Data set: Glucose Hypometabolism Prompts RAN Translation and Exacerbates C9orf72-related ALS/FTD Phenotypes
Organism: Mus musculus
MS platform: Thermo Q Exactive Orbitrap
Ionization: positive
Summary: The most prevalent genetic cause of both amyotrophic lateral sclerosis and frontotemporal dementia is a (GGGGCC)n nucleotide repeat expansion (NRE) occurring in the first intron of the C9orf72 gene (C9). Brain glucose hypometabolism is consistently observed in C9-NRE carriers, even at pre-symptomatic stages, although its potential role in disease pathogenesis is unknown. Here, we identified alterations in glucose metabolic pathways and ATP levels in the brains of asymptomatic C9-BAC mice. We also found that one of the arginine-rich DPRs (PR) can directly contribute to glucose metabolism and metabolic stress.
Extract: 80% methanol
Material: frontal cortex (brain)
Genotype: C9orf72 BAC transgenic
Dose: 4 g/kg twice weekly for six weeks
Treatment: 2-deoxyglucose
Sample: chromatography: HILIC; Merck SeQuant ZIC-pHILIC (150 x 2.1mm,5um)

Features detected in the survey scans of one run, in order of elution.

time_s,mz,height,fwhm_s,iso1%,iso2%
425,185.021,7.2e4,5,-,-
425,152.056,6.5e4,11,-,-
425,162.148,6.3e4,10,-,-
425,374.163,6.2e4,11,-,-
425,439.107,6.2e4,8,-,-
425,150.054,5.9e4,11,-,-
425,196.096,5.7e4,7,-,-
425,175.107,5.5e4,11,-,-
427,343.171,4.8e5,11,13,-
427,140.068,4.4e5,12,-,-
427,270.084,3.1e5,13,-,-
427,218.138,1.0e5,13,-,-
427,272.132,9.6e4,7,-,-
427,480.174,8.9e4,12,-,-
427,184.096,5.3e4,7,-,-
428,137.040,3.5e5,13,-,-
428,269.072,2.2e5,12,-,-
429,311.126,1.0e5,8,-,-
429,123.091,8.5e4,12,-,-
429,234.155,8.1e4,20,-,-
429,129.138,6.9e4,7,-,-
429,759.217,3.9e4,7,-,-
430,245.149,4.1e5,13,10,-
430,265.152,1.3e5,19,-,-
430,144.138,7.4e4,12,-,-
430,224.185,4.0e4,14,-,-
431,690.180,2.4e5,7,44,-
431,488.634,2.3e5,11,-,-
431,824.219,1.4e5,7,-,-
431,756.210,9.6e4,9,79,-
431,133.111,9.2e4,5,-,-
432,622.172,2.5e5,8,67,-
432,197.083,1.9e5,14,-,-
432,958.260,4.6e4,9,-,-
432,254.093,4.6e4,12,-,-
432,303.176,3.7e4,6,-,-
434,231.039,5.7e5,24,-,-
434,554.164,2.0e5,9,54,-
434,486.157,1.8e5,8,-,-
434,268.112,1.8e5,15,-,-
434,556.141,1.6e5,8,79,-
434,258.090,1.5e5,12,-,-
434,166.107,1.5e5,8,-,-
434,288.227,1.2e5,9,-,-
434,114.127,1.2e5,39,-,-
434,247.095,8.8e4,14,-,-
434,264.166,8.8e4,12,-,-
435,272.065,5.2e5,25,-,-
435,278.096,4.2e5,8,-,-
435,91.063,3.2e5,13,-,-
435,246.130,2.0e5,12,-,-
435,289.122,1.8e5,21,-,-
435,205.039,1.2e5,11,-,-
435,412.136,1.1e5,8,-,-
435,103.063,1.1e5,11,-,-
436,488.132,4.5e5,11,-,-
436,181.039,4.0e5,14,-,-
436,266.133,3.9e5,11,-,-
436,325.596,2.6e5,9,39,-
436,200.045,2.5e5,12,-,-
436,344.159,1.9e5,15,-,-
436,206.160,1.6e5,21,-,-
436,146.164,1.5e5,20,-,-
436,288.081,1.3e5,9,-,-
436,459.636,1.2e5,7,-,-
436,322.101,1.2e5,6,-,-
436,338.071,1.2e5,6,-,-
436,90.070,9.3e4,7,-,-
437,210.088,5.8e5,9,18,-
437,133.080,4.6e5,14,-,-
437,176.127,3.0e5,13,-,-
437,139.017,2.3e5,27,-,-
437,172.024,2.3e5,20,-,-
437,152.547,1.5e5,9,-,-
437,391.628,1.2e5,5,-,-
437,287.130,9.8e4,14,-,-
437,344.128,9.8e4,6,-,-
437,173.032,8.7e4,11,-,-
437,212.045,8.0e4,8,-,-
438,155.064,2.9e5,19,-,-
438,133.061,2.9e5,9,-,-
438,352.618,1.5e5,15,-,-
438,278.597,9.8e4,6,-,-
440,218.575,3.0e5,7,34,-
440,358.117,2.8e5,7,-,-
440,155.068,1.9e5,15,-,-
440,212.069,1.9e5,7,-,-
440,260.093,1.5e5,6,-,-
440,284.109,1.3e5,9,-,-
440,138.027,1.3e5,22,-,-
440,390.135,1.1e5,16,-,-
440,329.620,1.0e5,5,-,-
440,366.078,8.0e4,12,-,-
440,235.069,6.2e4,6,-,-
440,178.129,6.0e4,24,-,-
440,291.061,3.9e4,13,-,-
440,96.029,3.5e4,13,-,-
441,172.031,5.1e5,18,-,-
441,272.593,3.0e5,7,-,-
441,290.109,2.5e5,10,-,-
